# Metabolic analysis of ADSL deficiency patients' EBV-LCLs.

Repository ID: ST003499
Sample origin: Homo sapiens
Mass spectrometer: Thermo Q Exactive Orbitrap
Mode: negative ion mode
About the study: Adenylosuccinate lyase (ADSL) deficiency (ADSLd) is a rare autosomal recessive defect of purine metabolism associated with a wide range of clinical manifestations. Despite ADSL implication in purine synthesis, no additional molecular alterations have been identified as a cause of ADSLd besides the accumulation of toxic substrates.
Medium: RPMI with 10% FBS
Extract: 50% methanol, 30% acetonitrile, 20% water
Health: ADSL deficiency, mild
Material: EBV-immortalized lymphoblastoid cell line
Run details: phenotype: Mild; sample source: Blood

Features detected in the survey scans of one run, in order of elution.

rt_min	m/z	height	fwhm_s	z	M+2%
18.72	456.835	6.8e4	22	-	-
18.72	410.825	5.8e4	18	-	-
18.74	200.933	6.3e4	146	-	-
18.74	408.856	5.8e4	22	-	-
18.74	344.853	5.7e4	17	-	-
18.77	115.004	5.6e4	13	-	-
18.79	294.904	2.9e5	68	-	-
18.79	78.959	1.2e5	167	-	-
18.79	352.865	6.2e4	23	-	-
18.81	101.981	1.0e5	57	-	-
18.83	122.994	6.6e4	19	-	-
18.85	400.868	2.9e5	55	-	-
18.85	355.873	6.0e4	20	-	-
18.85	178.815	5.5e4	37	-	-
18.87	129.092	5.2e5	9	-	-
18.87	506.833	6.4e4	48	-	-
18.87	114.938	6.1e4	14	-	-
18.89	367.883	6.6e4	36	-	-
18.89	612.797	5.1e4	25	-	-
18.91	334.897	3.5e5	61	-	-
18.91	347.886	8.7e4	24	-	-
18.94	222.915	3.0e5	225	-	-
18.94	440.861	1.0e5	37	-	-
18.94	344.878	9.1e4	42	-	-
18.94	311.892	7.5e4	47	-	-
18.94	174.947	5.7e4	102	-	-
18.94	436.845	5.5e4	31	-	-
18.96	129.092	5.1e5	33	-	-
18.96	115.040	3.8e5	13	-	-
19.00	268.925	1.4e5	80	-	-
19.02	99.009	6.5e4	25	-	-
19.04	364.874	7.9e4	32	-	-
19.06	102.056	5.1e5	8	-	-
19.06	361.865	4.9e4	5	-	-
19.08	80.012	4.1e5	9	-	-
19.08	370.873	5.7e4	98	-	-
19.11	73.030	3.6e5	10	-	-
19.15	397.860	7.7e4	43	-	-
19.17	85.030	3.1e5	23	-	-
19.19	114.938	7.3e4	11	-	-
19.19	500.815	7.2e4	69	-	-
19.21	115.004	5.5e4	23	-	-
19.23	102.056	5.2e5	11	-	-
19.28	156.943	7.1e5	13	-	-
19.28	80.917	2.3e5	142	-	-
19.28	125.900	1.1e5	13	-	-
19.34	115.040	4.3e5	28	-	-
19.36	125.900	1.2e5	9	-	-
19.38	146.966	3.7e5	65	-	-
19.40	219.164	7.9e4	82	-	-
19.40	115.004	5.9e4	20	-	-
19.42	125.900	1.1e5	10	-	-
19.42	341.869	6.2e4	57	-	-
19.47	123.946	5.4e5	5	-	-
19.47	143.916	4.7e5	26	-	-
19.47	195.906	4.2e5	5	-	-
19.47	117.929	3.9e5	5	-	-
19.47	134.961	3.0e5	157	-	-
19.47	114.934	1.6e5	5	-	-
19.47	192.911	1.3e5	5	-	-
19.47	272.884	1.2e5	5	-	-
19.47	118.927	1.2e5	6	-	-
19.47	196.903	1.1e5	6	-	-
19.47	144.916	5.7e4	8	-	-
19.47	100.989	4.9e4	15	-	-
19.49	85.030	2.9e5	6	-	-
19.51	114.938	7.7e4	26	-	-
19.53	280.874	5.0e4	60	-	-
19.55	73.030	3.9e5	88	-	-
19.57	99.009	5.8e4	14	-	-
19.59	99.926	1.5e5	31	-	-
19.66	115.040	4.0e5	28	-	-
19.68	123.947	2.3e5	5	-	-
19.68	196.903	7.8e4	12	-	-
19.72	178.951	5.0e4	90	-	-
19.79	85.030	2.9e5	18	-	-
19.81	129.092	4.9e5	14	-	-
19.85	118.009	6.8e4	173	-	-
19.87	115.004	6.5e4	15	-	-
19.89	156.943	6.9e5	31	-	-
19.94	196.936	9.0e4	162	-	-
19.98	129.092	4.8e5	13	-	-
19.98	219.165	8.7e4	147	-	-
19.98	219.167	8.1e4	85	-	-
20.00	180.958	7.7e4	161	-	-
20.04	96.960	1.1e5	159	-	-
20.06	125.900	1.2e5	37	-	-
20.08	114.938	7.5e4	15	-	-
20.11	115.040	3.8e5	8	-	-
20.11	246.930	6.2e4	169	-	-
20.11	255.901	5.4e4	119	-	-
20.11	192.920	5.1e4	92	-	-
20.15	102.056	5.1e5	8	-	-
20.17	85.030	2.7e5	9	-	-
20.19	114.938	7.2e4	6	-	-
20.21	115.040	3.7e5	28	-	-
20.23	99.009	6.0e4	13	-	-
20.26	116.935	6.0e4	164	-	-
20.30	114.938	7.7e4	6	-	-
20.34	99.009	5.2e4	5	-	-
20.36	125.900	1.1e5	18	-	-
20.36	262.145	5.2e4	83	-	-
20.43	266.929	6.2e4	124	-	-
20.43	256.891	5.9e4	99	-	-
20.45	288.887	8.2e4	119	-	-
20.45	114.938	8.0e4	10	-	-
20.45	152.927	6.3e4	129	-	-
20.45	346.846	5.7e4	92	-	-
20.47	94.964	7.9e4	152	-	-
20.53	74.994	2.0e5	164	-	-
20.53	125.900	1.0e5	5	-	-
20.58	114.938	7.7e4	12	-	-
20.60	175.061	1.4e5	59	-	-
20.60	114.952	7.0e4	119	-	-
20.62	125.900	1.4e5	15	-	-
20.62	172.970	1.1e5	152	-	-
20.66	115.040	4.1e5	9	-	-
20.68	123.946	3.5e5	5	-	-
20.68	120.972	3.4e5	171	-	-
20.68	193.072	1.1e5	77	-	-
20.68	99.009	5.6e4	20	-	-
20.72	147.030	1.4e5	77	-	-
20.72	200.958	7.9e4	151	-	-
20.72	191.056	7.2e4	79	-	-
20.72	215.093	5.6e4	51	-	-
20.75	308.883	6.9e4	55	-	-
20.75	164.939	5.6e4	100	-	-
20.77	191.020	1.9e5	157	-	-
20.79	129.092	4.6e5	13	-	-
20.79	115.040	4.5e5	5	-	-
20.79	85.030	3.3e5	22	-	-
20.79	114.938	8.1e4	6	-	-
20.81	98.967	1.9e5	235	-	-
20.83	99.009	6.1e4	18	-	-
20.85	125.900	1.3e5	9	-	-
20.88	114.938	7.7e4	27	-	-
20.90	123.947	1.8e5	5	-	-
21.03	200.986	6.5e4	65	-	-
21.05	129.092	4.9e5	17	-	-
21.05	78.919	2.8e5	15	-	-
21.05	122.994	5.9e4	14	-	-
21.07	85.030	3.1e5	6	-	-
21.07	125.900	1.3e5	13	-	-
21.13	78.919	3.3e5	14	-	-
21.15	190.016	7.4e4	12	-	-
21.20	125.900	1.6e5	13	-	-
21.22	129.092	5.1e5	12	-	-
21.24	195.906	6.1e5	5	-	-
21.24	117.929	3.4e5	5	-	-
21.24	272.884	3.0e5	5	-	-
21.24	192.911	2.3e5	5	-	-
21.24	99.926	1.6e5	5	-	-
21.24	196.903	1.5e5	8	-	-
21.24	114.934	1.5e5	5	-	-
21.24	123.947	1.2e5	6	-	-
21.24	118.927	9.4e4	8	-	-
21.24	235.122	5.3e4	18	-	-
21.33	80.917	3.8e5	26	-	-
21.35	129.092	5.0e5	5	-	-
21.37	176.817	1.8e5	10	-	-
21.37	132.868	6.4e4	6	-	-
21.37	193.087	5.0e4	67	-	-
21.41	125.900	1.6e5	8	-	-
21.45	115.040	4.1e5	39	-	-
21.47	78.919	3.3e5	19	-	-
21.47	114.936	8.6e4	29	-	-
21.50	80.917	3.6e5	8	-	-
21.52	142.917	2.5e5	60	-	-
21.52	125.900	1.7e5	5	-	-
21.58	115.040	4.1e5	9	-	-
21.67	80.965	3.0e5	243	-	-
21.67	125.900	2.1e5	24	-	-
21.67	337.907	8.7e4	24	-	-
21.69	102.056	7.1e5	68	-	-
21.69	115.040	4.2e5	5	-	-
21.69	85.030	3.1e5	47	-	-
21.84	129.092	5.4e5	10	-	-
21.84	115.040	4.2e5	11	-	-
21.84	436.845	5.6e4	92	-	-
21.92	78.919	3.1e5	15	-	-
21.94	115.040	4.2e5	14	1	-
21.94	107.934	4.1e5	63	-	-
21.94	80.917	3.4e5	13	-	-
21.96	94.993	3.8e5	15	-	-
22.01	80.917	3.4e5	15	-	-
22.01	125.900	2.0e5	17	-	-
22.05	118.918	7.5e4	33	-	-
22.07	116.929	4.8e5	18	-	-
22.09	78.919	2.9e5	9	-	-
22.11	125.900	2.0e5	12	-	-
22.11	370.873	6.0e4	116	-	-
22.14	116.929	5.9e5	17	-	-
22.14	434.844	9.4e4	330	-	-
22.16	364.874	7.6e4	105	-	-
22.18	129.092	5.3e5	13	-	-
22.18	330.881	5.1e4	139	-	-
22.28	129.092	5.2e5	6	-	-
22.28	219.208	6.2e4	54	-	-
22.31	80.917	3.0e5	24	-	-
22.31	114.936	9.4e4	49	-	-
22.35	107.934	4.1e5	10	-	-
22.35	125.900	1.8e5	10	-	-
22.37	80.012	3.5e5	82	-	-
22.39	129.092	5.8e5	17	-	-
22.39	73.030	4.2e5	104	-	-
22.39	311.892	8.2e4	152	-	-
22.41	115.040	4.2e5	25	1	-
22.43	78.919	2.8e5	31	-	-
22.43	344.878	9.4e4	142	-	-
22.48	107.934	4.3e5	40	-	-
22.50	125.900	1.8e5	11	-	-
22.54	114.936	7.8e4	14	-	-
22.62	80.012	3.5e5	17	-	-
22.62	76.970	1.7e5	273	-	-
22.67	73.030	4.3e5	19	-	-
22.67	80.917	2.5e5	5	-	-
22.67	114.936	7.0e4	18	-	-
22.73	78.919	2.5e5	11	-	-
22.75	102.056	4.8e5	8	-	-
22.75	125.900	1.9e5	25	-	-
22.77	129.092	5.6e5	15	-	-
22.77	291.896	1.3e5	112	-	-
22.90	114.936	8.0e4	15	-	-
22.96	397.860	7.3e4	75	-	-
23.05	125.900	1.8e5	13	-	-
23.11	417.857	5.1e4	19	-	-
23.13	125.900	2.0e5	8	-	-
23.16	107.934	4.3e5	43	-	-
23.22	73.030	4.7e5	61	-	-
23.26	89.025	7.2e5	17	-	-
23.26	90.971	6.9e5	10	-	-
23.28	129.092	5.7e5	19	-	-
23.28	85.030	3.1e5	41	-	-
23.30	94.993	1.4e5	10	-	-
23.33	76.970	2.0e5	93	-	-
23.35	114.936	9.4e4	31	-	-
23.39	78.919	2.6e5	42	-	-
23.39	125.900	2.0e5	15	-	-
23.43	90.971	6.7e5	13	-	-
23.43	129.092	5.7e5	6	-	-
23.45	125.900	2.0e5	11	-	-
23.45	94.993	1.4e5	13	-	-
23.54	85.030	2.9e5	14	-	-
23.56	80.917	2.7e5	6	-	-
23.56	114.936	8.3e4	14	-	-
23.62	80.917	2.7e5	6	-	-
23.66	125.900	2.0e5	9	-	-
23.69	78.919	2.3e5	14	-	-
23.71	142.051	1.0e5	57	-	-
23.75	125.900	1.8e5	11	-	-
23.75	114.936	7.1e4	13	-	-
23.79	129.092	5.6e5	13	-	-
23.83	94.993	1.2e5	10	-	-
23.85	80.012	3.8e5	50	-	-
23.85	85.030	3.2e5	19	-	-
23.88	129.092	6.0e5	5	-	-
23.88	80.917	2.5e5	19	-	-
23.90	219.144	6.4e4	8	-	-
23.92	125.900	2.1e5	10	-	-
23.96	129.092	6.6e5	5	-	-
24.05	125.900	1.8e5	9	-	-
24.05	114.936	7.8e4	19	-	-
24.11	129.092	6.1e5	13	-	-
24.11	85.030	3.1e5	17	-	-
24.13	78.919	2.4e5	38	-	-
24.17	125.900	1.9e5	9	-	-
24.28	125.900	1.7e5	9	-	-
24.30	85.030	3.3e5	18	-	-
24.30	142.051	1.1e5	6	-	-
24.30	114.936	9.8e4	24	-	-
24.36	129.092	6.2e5	10	-	-
24.41	125.900	1.8e5	9	-	-
24.43	115.040	4.0e5	5	1	-
24.43	76.970	2.0e5	34	-	-
24.55	85.030	3.1e5	15	-	-
24.58	129.092	6.4e5	8	-	-
24.58	115.040	4.0e5	20	-	-
24.68	129.092	5.9e5	9	-	-
24.70	125.900	1.9e5	19	-	-
24.79	85.030	3.1e5	5	-	-
24.83	125.900	1.8e5	10	-	-
24.85	129.092	6.1e5	6	-	-
